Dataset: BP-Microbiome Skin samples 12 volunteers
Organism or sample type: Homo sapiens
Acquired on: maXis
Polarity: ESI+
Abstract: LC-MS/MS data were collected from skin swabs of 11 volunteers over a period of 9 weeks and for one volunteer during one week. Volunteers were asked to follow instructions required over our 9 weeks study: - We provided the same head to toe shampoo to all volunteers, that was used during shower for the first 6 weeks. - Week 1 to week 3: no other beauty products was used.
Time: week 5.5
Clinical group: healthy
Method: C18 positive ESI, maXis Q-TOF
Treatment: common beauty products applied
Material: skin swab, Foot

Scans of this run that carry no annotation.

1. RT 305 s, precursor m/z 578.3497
163.112: 60
171.147: 58
213.107: 82
227.124: 61
256.125: 57
369.237: 81
387.239: 77
415.233: 100
526.306: 75
543.316: 66

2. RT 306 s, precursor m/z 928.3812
137.058: 33
151.079: 30
177.056: 100
187.077: 30
204.107: 30
219.140: 31
390.760: 31
414.241: 31
657.269: 38
865.191: 31

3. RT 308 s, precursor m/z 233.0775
146.044: 72
174.015: 74
188.060: 100
191.063: 62
197.242: 28
216.044: 83
216.166: 65
218.787: 52

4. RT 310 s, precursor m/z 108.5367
86.010: 37
88.028: 36
96.014: 44
98.514: 100

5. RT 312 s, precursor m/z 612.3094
227.014: 18
227.129: 19
255.174: 25
371.160: 19
382.245: 18
423.199: 48
437.214: 39
438.224: 17
568.050: 18
612.304: 100

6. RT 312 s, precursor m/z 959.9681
351.106: 39
431.173: 40
447.170: 50
467.090: 43
613.204: 46
695.671: 40
741.245: 46
767.215: 43
895.348: 40
959.969: 100

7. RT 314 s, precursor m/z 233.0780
101.061: 35
152.085: 20
188.920: 33
191.120: 28
197.117: 38
217.114: 28
233.080: 100

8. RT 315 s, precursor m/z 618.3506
141.090: 29
179.145: 33
187.102: 57
201.131: 30
227.131: 75
251.173: 33
289.837: 31
394.246: 41
481.136: 34
583.308: 100

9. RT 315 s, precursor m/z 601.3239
125.100: 54
178.117: 48
227.126: 97
283.145: 51
397.222: 46
413.213: 100
565.329: 54
571.523: 55
583.319: 91
588.346: 46

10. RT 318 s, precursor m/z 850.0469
95.085: 65
196.105: 53
323.181: 49
543.276: 52
604.888: 61
631.683: 53
656.296: 47
766.329: 52
808.002: 100
850.038: 72

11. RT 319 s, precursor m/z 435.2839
121.034: 42
122.056: 53
127.112: 46
225.116: 52
241.041: 58
273.130: 43
310.058: 55
382.319: 42
417.277: 100
418.274: 45

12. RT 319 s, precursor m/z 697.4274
131.094: 36
132.118: 33
172.101: 29
397.034: 33
461.304: 33
508.318: 38
595.208: 33
635.216: 30
695.440: 32
697.424: 100
